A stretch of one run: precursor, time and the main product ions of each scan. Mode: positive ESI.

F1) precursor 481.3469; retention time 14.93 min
mz 113.1361 intensity 3.7
mz 116.0503 intensity 4.7
mz 129.9852 intensity 5.5
mz 134.9987 intensity 4.1
mz 158.9621 intensity 4.4
mz 167.1467 intensity 3.6
mz 171.0424 intensity 3.7
mz 172.0330 intensity 4.8
mz 172.1098 intensity 11.4
mz 173.1171 intensity 4.7
mz 187.0544 intensity 4.5
mz 192.2116 intensity 4.2
mz 192.9366 intensity 3.5
mz 195.1279 intensity 3.5
mz 204.1044 intensity 5.3
mz 206.1478 intensity 3.5
mz 214.2186 intensity 7.1
mz 228.2394 intensity 3.9
mz 230.0928 intensity 3.7
mz 256.2836 intensity 3.7
mz 277.2257 intensity 3.8
mz 318.2341 intensity 5.2
mz 338.2129 intensity 5.0
mz 419.4340 intensity 3.8
mz 423.3440 intensity 6.6
mz 465.3464 intensity 4.5
mz 479.3377 intensity 7.3
mz 481.3493 intensity 100.0

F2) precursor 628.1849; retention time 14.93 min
mz 99.0761 intensity 7.7
mz 117.0923 intensity 10.2
mz 133.0864 intensity 6.4
mz 149.0491 intensity 8.5
mz 158.9665 intensity 7.2
mz 223.0592 intensity 27.6
mz 224.0626 intensity 15.1
mz 225.0536 intensity 11.0
mz 266.9930 intensity 21.1
mz 281.0524 intensity 14.3
mz 285.0123 intensity 22.8
mz 287.0095 intensity 7.3
mz 299.0590 intensity 26.0
mz 300.0573 intensity 10.0
mz 334.2277 intensity 8.6
mz 341.0115 intensity 11.0
mz 342.0190 intensity 9.9
mz 355.0688 intensity 67.3
mz 356.0646 intensity 24.9
mz 357.0683 intensity 20.7
mz 359.0341 intensity 9.0
mz 360.0351 intensity 6.5
mz 362.0004 intensity 7.0
mz 371.0979 intensity 11.6
mz 429.0824 intensity 7.7
mz 625.3939 intensity 100.0
mz 626.3964 intensity 57.1
mz 626.4713 intensity 9.4

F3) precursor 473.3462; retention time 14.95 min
mz 116.0523 intensity 15.1
mz 117.0563 intensity 0.9
mz 128.1445 intensity 1.0
mz 129.9840 intensity 0.9
mz 172.1149 intensity 24.3
mz 173.1164 intensity 5.0
mz 174.1145 intensity 1.6
mz 184.8850 intensity 0.7
mz 268.0283 intensity 0.7
mz 471.1006 intensity 0.9
mz 471.3651 intensity 1.8
mz 473.3413 intensity 100.0

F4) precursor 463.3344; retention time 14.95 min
mz 98.0656 intensity 10.4
mz 99.0780 intensity 14.6
mz 100.0716 intensity 11.3
mz 129.9872 intensity 15.0
mz 135.0836 intensity 13.9
mz 167.1086 intensity 14.8
mz 189.0150 intensity 11.3
mz 208.0242 intensity 16.6
mz 215.0965 intensity 10.8
mz 223.0615 intensity 14.4
mz 225.1351 intensity 13.0
mz 232.0805 intensity 12.4
mz 240.0941 intensity 11.7
mz 269.1939 intensity 10.8
mz 277.1251 intensity 12.2
mz 281.0501 intensity 10.4
mz 318.2395 intensity 21.7
mz 337.2327 intensity 57.7
mz 338.2394 intensity 32.3
mz 346.2602 intensity 10.4
mz 351.2267 intensity 18.1
mz 359.1546 intensity 11.9
mz 360.7738 intensity 12.8
mz 416.3339 intensity 10.8
mz 423.2751 intensity 14.2
mz 425.2347 intensity 10.8
mz 447.2707 intensity 11.9
mz 461.2953 intensity 100.0

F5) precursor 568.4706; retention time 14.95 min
mz 95.0803 intensity 19.1
mz 99.1229 intensity 17.5
mz 111.1176 intensity 23.0
mz 117.9580 intensity 19.5
mz 133.0860 intensity 100.0
mz 133.1152 intensity 20.6
mz 141.1652 intensity 16.7
mz 158.9573 intensity 27.2
mz 177.1179 intensity 24.1
mz 226.9543 intensity 51.8
mz 255.2204 intensity 18.7
mz 256.2264 intensity 17.9
mz 256.2630 intensity 18.7
mz 267.1518 intensity 19.1
mz 273.1731 intensity 20.6
mz 274.2835 intensity 21.4
mz 284.2953 intensity 48.3
mz 287.0908 intensity 20.6
mz 311.3017 intensity 62.6
mz 312.3293 intensity 58.0
mz 327.2008 intensity 36.6
mz 368.8977 intensity 17.1
mz 437.3452 intensity 17.1
mz 479.3152 intensity 17.5
mz 523.2747 intensity 17.5
mz 527.3419 intensity 17.5
mz 566.4261 intensity 22.2
mz 566.9095 intensity 23.0

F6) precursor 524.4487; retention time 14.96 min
mz 97.1031 intensity 4.2
mz 99.1174 intensity 6.7
mz 118.9681 intensity 6.3
mz 130.0001 intensity 5.8
mz 132.9967 intensity 4.7
mz 133.0844 intensity 37.8
mz 134.0897 intensity 4.1
mz 141.1638 intensity 11.4
mz 151.1099 intensity 7.3
mz 153.0902 intensity 4.7
mz 167.1002 intensity 4.3
mz 177.1134 intensity 12.1
mz 178.1157 intensity 4.3
mz 187.0823 intensity 4.7
mz 192.9550 intensity 5.1
mz 195.0104 intensity 4.9
mz 195.1211 intensity 4.5
mz 225.2600 intensity 4.8
mz 252.8770 intensity 4.5
mz 285.1910 intensity 5.8
mz 318.2366 intensity 9.7
mz 357.1454 intensity 4.3
mz 374.3006 intensity 4.1
mz 431.8048 intensity 5.2
mz 439.3445 intensity 5.3
mz 453.7849 intensity 4.1
mz 507.3816 intensity 4.3
mz 522.5990 intensity 100.0

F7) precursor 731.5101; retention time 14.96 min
mz 99.0849 intensity 27.3
mz 101.0959 intensity 37.1
mz 174.1315 intensity 30.4
mz 186.1269 intensity 26.8
mz 219.0772 intensity 26.8
mz 265.9639 intensity 30.4
mz 303.1387 intensity 26.3
mz 320.2644 intensity 28.4
mz 321.0244 intensity 27.3
mz 321.1835 intensity 28.4
mz 341.9197 intensity 27.3
mz 351.1089 intensity 29.9
mz 388.2496 intensity 37.1
mz 437.1911 intensity 100.0
mz 475.3079 intensity 28.4
mz 475.8177 intensity 31.4
mz 489.8192 intensity 37.1
mz 516.3575 intensity 28.9
mz 535.3297 intensity 28.9
mz 542.8347 intensity 27.3
mz 554.3849 intensity 39.2
mz 562.8510 intensity 27.8
mz 649.4249 intensity 29.4
mz 720.5069 intensity 30.4
mz 728.4710 intensity 37.1
mz 728.9856 intensity 50.0
mz 729.4914 intensity 56.2
mz 729.7261 intensity 33.0

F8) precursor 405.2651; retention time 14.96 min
mz 112.0467 intensity 2.6
mz 127.0371 intensity 1.9
mz 127.1191 intensity 1.7
mz 127.1479 intensity 1.7
mz 129.9989 intensity 2.6
mz 132.9834 intensity 1.8
mz 142.0602 intensity 1.7
mz 149.0215 intensity 2.0
mz 168.0237 intensity 1.6
mz 174.9912 intensity 2.5
mz 189.0052 intensity 1.7
mz 196.1101 intensity 13.2
mz 197.1176 intensity 2.2
mz 211.1399 intensity 2.2
mz 212.1237 intensity 1.9
mz 217.0885 intensity 2.7
mz 255.1764 intensity 2.2
mz 283.2570 intensity 2.5
mz 284.2674 intensity 2.5
mz 285.2623 intensity 1.8
mz 293.1344 intensity 8.0
mz 303.2588 intensity 2.3
mz 336.2626 intensity 1.7
mz 378.4061 intensity 2.6
mz 390.2211 intensity 2.1
mz 403.2447 intensity 2.2
mz 403.2994 intensity 2.1
mz 405.2601 intensity 100.0

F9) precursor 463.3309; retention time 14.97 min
mz 113.1322 intensity 3.3
mz 125.1345 intensity 3.7
mz 127.1511 intensity 2.6
mz 133.0837 intensity 6.2
mz 137.1368 intensity 2.9
mz 158.9670 intensity 5.6
mz 177.1066 intensity 9.8
mz 193.0942 intensity 3.0
mz 195.1153 intensity 3.0
mz 213.1489 intensity 2.9
mz 216.9174 intensity 2.9
mz 221.1254 intensity 2.7
mz 226.9465 intensity 7.0
mz 239.1454 intensity 5.9
mz 295.1346 intensity 2.7
mz 297.1360 intensity 2.6
mz 318.2414 intensity 3.9
mz 320.2516 intensity 2.9
mz 337.2310 intensity 4.7
mz 337.2773 intensity 2.6
mz 346.7993 intensity 2.9
mz 357.0811 intensity 2.9
mz 419.3618 intensity 2.8
mz 425.2754 intensity 2.8
mz 438.1680 intensity 2.9
mz 461.1707 intensity 4.0
mz 461.3055 intensity 22.1
mz 463.3345 intensity 100.0

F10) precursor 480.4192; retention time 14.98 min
mz 99.1175 intensity 28.6
mz 103.0739 intensity 21.8
mz 113.1371 intensity 20.6
mz 116.0528 intensity 52.8
mz 129.9863 intensity 46.8
mz 133.0851 intensity 100.0
mz 172.1121 intensity 25.8
mz 174.1403 intensity 19.4
mz 177.1135 intensity 23.0
mz 191.0993 intensity 29.8
mz 196.0510 intensity 19.8
mz 196.1956 intensity 22.6
mz 198.2380 intensity 21.0
mz 204.0985 intensity 21.4
mz 225.0382 intensity 20.6
mz 240.9675 intensity 20.6
mz 252.8781 intensity 20.6
mz 258.1088 intensity 19.0
mz 293.2505 intensity 21.4
mz 295.2059 intensity 40.7
mz 295.2308 intensity 19.4
mz 318.0042 intensity 19.8
mz 343.2267 intensity 27.8
mz 386.2682 intensity 19.4
mz 439.3001 intensity 20.6
mz 439.3405 intensity 23.0
mz 478.2843 intensity 19.8
mz 478.3355 intensity 19.0

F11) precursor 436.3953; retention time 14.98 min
mz 107.0977 intensity 17.3
mz 110.9779 intensity 19.1
mz 115.9719 intensity 19.5
mz 129.9843 intensity 18.4
mz 133.0847 intensity 100.0
mz 135.0076 intensity 17.7
mz 135.1207 intensity 16.2
mz 140.0636 intensity 15.4
mz 144.0018 intensity 16.2
mz 146.0256 intensity 19.1
mz 146.0929 intensity 15.8
mz 147.1225 intensity 15.8
mz 149.0317 intensity 16.9
mz 154.1185 intensity 18.4
mz 158.0147 intensity 20.2
mz 176.0206 intensity 32.0
mz 181.0157 intensity 18.8
mz 184.8849 intensity 41.6
mz 187.0493 intensity 19.5
mz 189.0340 intensity 18.4
mz 199.0143 intensity 20.2
mz 210.1020 intensity 22.8
mz 287.1470 intensity 20.6
mz 303.1192 intensity 32.3
mz 345.0342 intensity 16.5
mz 403.2312 intensity 19.1
mz 411.3104 intensity 16.5
mz 434.2795 intensity 23.2

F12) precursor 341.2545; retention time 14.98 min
mz 95.0828 intensity 100.0
mz 96.9249 intensity 47.9
mz 97.0629 intensity 32.9
mz 98.1007 intensity 42.8
mz 109.0997 intensity 35.7
mz 111.1186 intensity 38.6
mz 116.9957 intensity 34.3
mz 121.0983 intensity 30.0
mz 125.1343 intensity 27.1
mz 136.0066 intensity 36.4
mz 141.9957 intensity 27.9
mz 155.1314 intensity 32.1
mz 167.1052 intensity 35.0
mz 171.1932 intensity 38.6
mz 182.0553 intensity 33.6
mz 184.0007 intensity 31.4
mz 191.1781 intensity 27.9
mz 198.1787 intensity 42.1
mz 202.1624 intensity 28.6
mz 205.0813 intensity 34.3
mz 208.9840 intensity 30.0
mz 209.1103 intensity 27.1
mz 223.2106 intensity 30.0
mz 225.1168 intensity 30.0
mz 228.2310 intensity 30.0
mz 232.8696 intensity 31.4
mz 298.2979 intensity 57.9
mz 323.1181 intensity 32.9

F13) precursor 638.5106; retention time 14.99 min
mz 95.0841 intensity 11.1
mz 95.1027 intensity 6.2
mz 97.1010 intensity 26.7
mz 107.0897 intensity 5.8
mz 109.0963 intensity 11.0
mz 111.1164 intensity 9.8
mz 115.0739 intensity 5.2
mz 117.0863 intensity 8.8
mz 125.1303 intensity 10.3
mz 133.0843 intensity 100.0
mz 174.0754 intensity 5.4
mz 177.1135 intensity 33.7
mz 184.1035 intensity 5.6
mz 195.1223 intensity 7.5
mz 205.1164 intensity 5.7
mz 221.1478 intensity 7.6
mz 283.2591 intensity 15.1
mz 284.2756 intensity 9.0
mz 295.1285 intensity 6.2
mz 341.2724 intensity 6.4
mz 345.2509 intensity 6.0
mz 351.2300 intensity 5.9
mz 371.2386 intensity 7.4
mz 447.2842 intensity 6.0
mz 461.2167 intensity 6.3
mz 518.8433 intensity 5.8
mz 545.3392 intensity 5.5
mz 636.4355 intensity 11.7

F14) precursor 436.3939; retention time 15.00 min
mz 99.1113 intensity 15.0
mz 116.0556 intensity 15.7
mz 116.1024 intensity 16.4
mz 120.9888 intensity 16.4
mz 133.0864 intensity 100.0
mz 149.0219 intensity 17.5
mz 149.0465 intensity 18.9
mz 152.1101 intensity 15.4
mz 155.0681 intensity 18.5
mz 177.1055 intensity 45.1
mz 184.8834 intensity 21.3
mz 187.0411 intensity 20.6
mz 188.0224 intensity 18.5
mz 191.0358 intensity 16.1
mz 195.1263 intensity 21.0
mz 202.0837 intensity 21.3
mz 250.0639 intensity 18.9
mz 260.0959 intensity 15.0
mz 279.1882 intensity 17.1
mz 282.7822 intensity 15.7
mz 320.2563 intensity 27.3
mz 329.9384 intensity 18.2
mz 339.3071 intensity 16.1
mz 362.3358 intensity 19.2
mz 389.2188 intensity 16.8
mz 391.2939 intensity 15.0
mz 393.2053 intensity 16.8
mz 434.2427 intensity 22.0

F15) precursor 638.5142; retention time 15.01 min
mz 95.0832 intensity 19.2
mz 97.0993 intensity 33.3
mz 109.1102 intensity 16.8
mz 111.1161 intensity 23.0
mz 117.0879 intensity 11.9
mz 119.0938 intensity 7.2
mz 123.1182 intensity 9.9
mz 124.1236 intensity 8.0
mz 125.1316 intensity 12.2
mz 133.0871 intensity 100.0
mz 134.0895 intensity 16.1
mz 159.9816 intensity 11.0
mz 177.1149 intensity 34.2
mz 178.1132 intensity 13.3
mz 179.1816 intensity 7.3
mz 195.1216 intensity 11.6
mz 203.0885 intensity 7.5
mz 226.9617 intensity 7.2
mz 283.2604 intensity 12.5
mz 311.2951 intensity 9.6
mz 318.2337 intensity 7.0
mz 389.2546 intensity 9.6
mz 429.2815 intensity 7.1
mz 460.2899 intensity 7.0
mz 524.0368 intensity 7.8
mz 546.4216 intensity 7.6
mz 636.4302 intensity 15.8
mz 636.5052 intensity 7.6

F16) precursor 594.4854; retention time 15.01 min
mz 95.0866 intensity 30.3
mz 97.1015 intensity 56.5
mz 106.9491 intensity 7.8
mz 107.0710 intensity 10.5
mz 109.0993 intensity 33.5
mz 111.1168 intensity 49.7
mz 117.0907 intensity 9.6
mz 123.1137 intensity 27.0
mz 129.9859 intensity 13.4
mz 131.0665 intensity 7.6
mz 133.0859 intensity 100.0
mz 137.1378 intensity 13.1
mz 151.0947 intensity 7.8
mz 152.1075 intensity 7.9
mz 177.1089 intensity 42.8
mz 178.1166 intensity 11.3
mz 190.0268 intensity 7.9
mz 191.1006 intensity 10.2
mz 217.0137 intensity 8.4
mz 283.0099 intensity 7.9
mz 284.8152 intensity 7.9
mz 304.8729 intensity 7.6
mz 306.2068 intensity 9.0
mz 327.1887 intensity 12.6
mz 330.3279 intensity 9.6
mz 383.3604 intensity 7.9
mz 448.2035 intensity 8.5
mz 474.3014 intensity 8.4

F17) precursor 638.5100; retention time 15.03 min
mz 109.0988 intensity 48.7
mz 133.0833 intensity 100.0
mz 134.0852 intensity 41.4
mz 177.1074 intensity 51.3
mz 190.9692 intensity 19.0
mz 226.9476 intensity 24.2
mz 226.9649 intensity 20.1
mz 260.8787 intensity 19.4
mz 264.2649 intensity 20.9
mz 283.2657 intensity 64.5
mz 316.2303 intensity 26.4
mz 318.2308 intensity 19.4
mz 320.2424 intensity 21.2
mz 327.2060 intensity 21.2
mz 341.1521 intensity 19.0
mz 341.2622 intensity 24.2
mz 351.2231 intensity 23.1
mz 357.7206 intensity 19.4
mz 409.2551 intensity 32.2
mz 418.2130 intensity 22.7
mz 446.2825 intensity 20.5
mz 447.2686 intensity 23.1
mz 458.3162 intensity 19.4
mz 513.0087 intensity 23.1
mz 516.2963 intensity 19.8
mz 615.0455 intensity 22.7
mz 636.3946 intensity 23.8
mz 636.4503 intensity 27.5

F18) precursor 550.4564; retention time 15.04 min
mz 95.0845 intensity 16.2
mz 97.1005 intensity 46.9
mz 110.1072 intensity 8.2
mz 111.1158 intensity 20.8
mz 119.0852 intensity 7.8
mz 123.1186 intensity 10.5
mz 126.1297 intensity 5.8
mz 129.9912 intensity 7.8
mz 131.0685 intensity 7.6
mz 133.0841 intensity 100.0
mz 151.1636 intensity 8.6
mz 177.1135 intensity 12.0
mz 195.1196 intensity 8.8
mz 208.2054 intensity 9.2
mz 263.2354 intensity 6.4
mz 277.2831 intensity 6.5
mz 277.3141 intensity 8.0
mz 283.1677 intensity 8.6
mz 284.1681 intensity 6.7
mz 295.2965 intensity 9.2
mz 298.3584 intensity 19.5
mz 303.1824 intensity 6.8
mz 313.1883 intensity 11.6
mz 334.2314 intensity 6.2
mz 338.2752 intensity 7.8
mz 348.2990 intensity 7.7
mz 463.6620 intensity 9.7
mz 548.3994 intensity 7.6

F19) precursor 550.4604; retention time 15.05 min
mz 95.0838 intensity 36.3
mz 97.1006 intensity 57.0
mz 98.1105 intensity 10.2
mz 106.0286 intensity 10.4
mz 109.0991 intensity 27.4
mz 111.1152 intensity 21.9
mz 120.9770 intensity 5.6
mz 126.1301 intensity 5.7
mz 129.9827 intensity 9.0
mz 133.0851 intensity 100.0
mz 134.0911 intensity 15.4
mz 145.9540 intensity 5.9
mz 151.1491 intensity 13.1
mz 158.9633 intensity 5.9
mz 177.1130 intensity 30.7
mz 179.1865 intensity 5.6
mz 205.0789 intensity 5.8
mz 238.9541 intensity 7.0
mz 263.0744 intensity 5.7
mz 283.1963 intensity 6.2
mz 331.2198 intensity 6.2
mz 339.3227 intensity 6.6
mz 397.9677 intensity 5.9
mz 424.2823 intensity 6.1
mz 481.2108 intensity 5.8
mz 548.4310 intensity 9.5
mz 548.6159 intensity 6.4
mz 548.8533 intensity 6.0

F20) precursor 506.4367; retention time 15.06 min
mz 95.0826 intensity 40.8
mz 97.1030 intensity 25.2
mz 109.0970 intensity 16.7
mz 111.1191 intensity 29.7
mz 114.1261 intensity 11.7
mz 116.0537 intensity 13.4
mz 123.1166 intensity 15.0
mz 129.9872 intensity 20.8
mz 133.0859 intensity 100.0
mz 134.0903 intensity 22.5
mz 151.0974 intensity 38.6
mz 158.9678 intensity 12.4
mz 172.1124 intensity 28.3
mz 174.1319 intensity 25.8
mz 177.1100 intensity 35.5
mz 178.1192 intensity 12.4
mz 195.1263 intensity 24.9
mz 196.1346 intensity 13.8
mz 239.1513 intensity 15.7
mz 317.2322 intensity 12.8
mz 321.3091 intensity 15.7
mz 325.0895 intensity 12.4
mz 348.2086 intensity 15.3
mz 437.1973 intensity 14.4
mz 437.2460 intensity 15.3
mz 438.1893 intensity 14.0
mz 472.3563 intensity 14.6
mz 504.3325 intensity 15.3

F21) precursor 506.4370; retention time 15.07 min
mz 95.0814 intensity 9.1
mz 97.1017 intensity 26.4
mz 109.1041 intensity 17.3
mz 111.1183 intensity 27.8
mz 112.1217 intensity 7.6
mz 125.0942 intensity 6.7
mz 125.1325 intensity 10.2
mz 129.9846 intensity 20.7
mz 133.0841 intensity 100.0
mz 134.0871 intensity 9.9
mz 137.1306 intensity 10.7
mz 151.0997 intensity 9.3
mz 153.1617 intensity 7.3
mz 158.9592 intensity 8.8
mz 172.1177 intensity 25.8
mz 173.0529 intensity 6.8
mz 177.1120 intensity 13.7
mz 211.1598 intensity 8.6
mz 233.0704 intensity 6.9
mz 238.1975 intensity 6.7
mz 318.2347 intensity 9.7
mz 340.2715 intensity 6.9
mz 394.7428 intensity 6.7
mz 420.2762 intensity 7.2
mz 437.1973 intensity 8.6
mz 460.2075 intensity 6.9
mz 473.2580 intensity 9.1
mz 504.3630 intensity 13.2

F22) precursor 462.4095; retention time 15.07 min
mz 97.0676 intensity 12.6
mz 97.1006 intensity 39.4
mz 109.1012 intensity 27.1
mz 111.1149 intensity 45.7
mz 123.1349 intensity 18.2
mz 125.1408 intensity 9.3
mz 129.9874 intensity 12.0
mz 133.0847 intensity 100.0
mz 134.0866 intensity 16.2
mz 135.0028 intensity 18.0
mz 137.1428 intensity 11.7
mz 148.1129 intensity 9.5
mz 149.0443 intensity 10.9
mz 150.0788 intensity 9.3
mz 151.0879 intensity 11.8
mz 156.0733 intensity 27.3
mz 158.9677 intensity 23.1
mz 165.1544 intensity 9.5
mz 178.1236 intensity 9.5
mz 195.1187 intensity 44.3
mz 239.1051 intensity 15.8
mz 302.2993 intensity 10.4
mz 328.0045 intensity 11.5
mz 334.3120 intensity 10.2
mz 351.2104 intensity 25.3
mz 352.2893 intensity 13.3
mz 460.3509 intensity 18.9
mz 460.4168 intensity 12.2

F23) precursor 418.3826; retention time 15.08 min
mz 95.0943 intensity 36.9
mz 97.1004 intensity 100.0
mz 104.9954 intensity 29.0
mz 107.0682 intensity 32.7
mz 111.1113 intensity 57.9
mz 118.9860 intensity 27.6
mz 123.1195 intensity 28.5
mz 133.0943 intensity 42.5
mz 151.0955 intensity 67.3
mz 167.0406 intensity 22.0
mz 171.0630 intensity 19.6
mz 172.0227 intensity 22.0
mz 173.0835 intensity 19.2
mz 190.9142 intensity 19.6
mz 205.0381 intensity 19.2
mz 207.0004 intensity 19.2
mz 207.0933 intensity 28.5
mz 213.0037 intensity 20.1
mz 226.9528 intensity 22.4
mz 236.1669 intensity 24.3
mz 241.0562 intensity 24.3
mz 273.1735 intensity 22.0
mz 321.1537 intensity 23.8
mz 333.1681 intensity 29.0
mz 391.2148 intensity 19.2
mz 404.1943 intensity 22.4
mz 416.2483 intensity 26.2
mz 416.3447 intensity 27.6

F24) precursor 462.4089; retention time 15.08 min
mz 95.0850 intensity 38.8
mz 97.0985 intensity 55.6
mz 99.1181 intensity 15.9
mz 107.0756 intensity 12.8
mz 109.0972 intensity 23.4
mz 111.1164 intensity 35.0
mz 119.0873 intensity 16.1
mz 120.0616 intensity 14.6
mz 120.9848 intensity 19.6
mz 123.1261 intensity 23.7
mz 133.0855 intensity 100.0
mz 161.0141 intensity 14.4
mz 162.9675 intensity 12.8
mz 173.1196 intensity 12.3
mz 177.1122 intensity 14.6
mz 179.1798 intensity 12.1
mz 195.1232 intensity 78.3
mz 200.2419 intensity 13.6
mz 221.1818 intensity 15.1
mz 248.0064 intensity 11.8
mz 284.2460 intensity 15.4
mz 314.2257 intensity 11.6
mz 337.2409 intensity 12.1
mz 351.2154 intensity 35.3
mz 446.2397 intensity 12.6
mz 449.2961 intensity 11.6
mz 460.3644 intensity 18.4
mz 460.4288 intensity 12.3

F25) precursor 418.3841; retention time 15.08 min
mz 95.0896 intensity 31.1
mz 97.1019 intensity 100.0
mz 98.0326 intensity 17.1
mz 98.1016 intensity 18.7
mz 99.1152 intensity 23.5
mz 107.9660 intensity 19.9
mz 129.9861 intensity 37.1
mz 133.0816 intensity 50.6
mz 149.0222 intensity 26.7
mz 151.0308 intensity 20.7
mz 151.0954 intensity 18.7
mz 160.9729 intensity 21.9
mz 171.0403 intensity 19.5
mz 188.1009 intensity 21.5
mz 195.0948 intensity 27.5
mz 197.0197 intensity 18.3
mz 199.0934 intensity 23.1
mz 217.9202 intensity 18.7
mz 228.2330 intensity 25.9
mz 281.1751 intensity 17.9
mz 292.1456 intensity 22.3
mz 293.1385 intensity 42.2
mz 297.1664 intensity 31.5
mz 333.1835 intensity 17.9
mz 353.2159 intensity 19.9
mz 390.2358 intensity 28.7
mz 416.2941 intensity 29.9
mz 416.3269 intensity 29.1

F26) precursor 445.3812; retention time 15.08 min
mz 95.0844 intensity 38.4
mz 97.1010 intensity 12.9
mz 111.1132 intensity 15.9
mz 121.0649 intensity 10.7
mz 122.1111 intensity 10.1
mz 133.0852 intensity 29.4
mz 136.1212 intensity 12.9
mz 139.0654 intensity 10.5
mz 151.0645 intensity 11.6
mz 151.9736 intensity 14.8
mz 167.9899 intensity 63.5
mz 172.0084 intensity 15.0
mz 172.1119 intensity 10.5
mz 184.8880 intensity 10.3
mz 185.1111 intensity 11.2
mz 191.0361 intensity 15.7
mz 232.1053 intensity 10.9
mz 277.2998 intensity 10.9
mz 302.2465 intensity 58.8
mz 325.9904 intensity 12.0
mz 331.1080 intensity 16.1
mz 333.2110 intensity 10.7
mz 337.2344 intensity 16.3
mz 371.2311 intensity 10.7
mz 379.3061 intensity 10.9
mz 379.3282 intensity 10.5
mz 443.2592 intensity 19.1
mz 443.3346 intensity 100.0

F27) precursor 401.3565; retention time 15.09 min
mz 96.0877 intensity 14.0
mz 97.0992 intensity 16.3
mz 125.1354 intensity 11.7
mz 126.9802 intensity 11.4
mz 129.9900 intensity 37.3
mz 150.1090 intensity 23.8
mz 167.9879 intensity 11.1
mz 173.1117 intensity 12.4
mz 187.0236 intensity 24.6
mz 213.0653 intensity 13.7
mz 225.1890 intensity 11.9
mz 229.9668 intensity 11.9
mz 233.1886 intensity 14.5
mz 234.1842 intensity 11.4
mz 244.2272 intensity 12.7
mz 273.1740 intensity 18.4
mz 281.2672 intensity 11.9
mz 283.2607 intensity 100.0
mz 284.2798 intensity 24.1
mz 296.2784 intensity 12.4
mz 310.3062 intensity 13.2
mz 311.3005 intensity 33.9
mz 332.2092 intensity 30.6
mz 334.2008 intensity 13.2
mz 334.2462 intensity 15.5
mz 398.3368 intensity 13.2
mz 399.2911 intensity 45.8
mz 399.3253 intensity 54.2

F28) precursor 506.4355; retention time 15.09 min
mz 95.0843 intensity 14.7
mz 97.0958 intensity 30.2
mz 103.0438 intensity 14.5
mz 109.0994 intensity 23.9
mz 111.1112 intensity 16.4
mz 128.9506 intensity 20.0
mz 128.9938 intensity 13.3
mz 129.9846 intensity 17.4
mz 133.0856 intensity 100.0
mz 151.0899 intensity 19.8
mz 174.1212 intensity 18.4
mz 182.0038 intensity 12.3
mz 184.9754 intensity 12.8
mz 236.9885 intensity 20.5
mz 239.1568 intensity 12.8
mz 240.1520 intensity 17.6
mz 282.2742 intensity 14.0
mz 318.2315 intensity 14.5
mz 320.2406 intensity 14.0
mz 325.1708 intensity 13.0
mz 340.1545 intensity 13.0
mz 395.9318 intensity 16.9
mz 430.3153 intensity 19.3
mz 437.1965 intensity 28.0
mz 484.3494 intensity 13.0
mz 504.3453 intensity 19.3
mz 504.4106 intensity 24.6
mz 504.5020 intensity 12.3

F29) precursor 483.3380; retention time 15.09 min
mz 97.0940 intensity 22.8
mz 116.0507 intensity 51.5
mz 117.0567 intensity 33.0
mz 132.9877 intensity 29.1
mz 140.9682 intensity 24.8
mz 146.0121 intensity 24.3
mz 159.0697 intensity 36.4
mz 160.0731 intensity 23.3
mz 187.0232 intensity 22.8
mz 188.0538 intensity 21.4
mz 193.0340 intensity 29.6
mz 224.0506 intensity 24.3
mz 225.1152 intensity 24.8
mz 231.0979 intensity 37.4
mz 235.0625 intensity 23.3
mz 252.9683 intensity 23.3
mz 256.2606 intensity 26.2
mz 264.8621 intensity 24.8
mz 268.1253 intensity 24.8
mz 283.2690 intensity 31.1
mz 297.0287 intensity 43.7
mz 371.1207 intensity 23.3
mz 379.3121 intensity 25.2
mz 423.3485 intensity 56.8
mz 424.3578 intensity 23.8
mz 481.2544 intensity 42.2
mz 481.3575 intensity 100.0
mz 481.4183 intensity 33.5

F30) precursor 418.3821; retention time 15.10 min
mz 97.1030 intensity 100.0
mz 98.1059 intensity 21.4
mz 107.0685 intensity 29.6
mz 111.1175 intensity 32.6
mz 119.0821 intensity 59.5
mz 120.0993 intensity 29.6
mz 125.0918 intensity 28.6
mz 125.1553 intensity 17.1
mz 127.1163 intensity 17.1
mz 133.0857 intensity 48.0
mz 136.9089 intensity 16.4
mz 151.0958 intensity 56.6
mz 155.0710 intensity 23.3
mz 162.9921 intensity 21.4
mz 168.0269 intensity 17.4
mz 170.0131 intensity 18.1
mz 174.1274 intensity 30.6
mz 187.0358 intensity 20.7
mz 196.0855 intensity 24.0
mz 199.0955 intensity 17.8
mz 222.2295 intensity 17.8
mz 283.2587 intensity 21.0
mz 293.1481 intensity 17.8
mz 297.2751 intensity 24.0
mz 300.2110 intensity 17.8
mz 305.0599 intensity 16.8
mz 305.0980 intensity 16.4
mz 390.2209 intensity 39.5

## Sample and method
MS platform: compact
Preparation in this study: Cultures grown on Cheese Curd Agar, extracted with acetonitrile, analysed by LC-MS/MS on a Bruker compact instrument.
Run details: method: LC-MS/MS, Bruker compact; medium: Cheese Curd Agar; run type: medium control; extract: acetonitrile
Dataset: 20200304 WT laeA P.solitum extracts
Tags: fungi, laeA
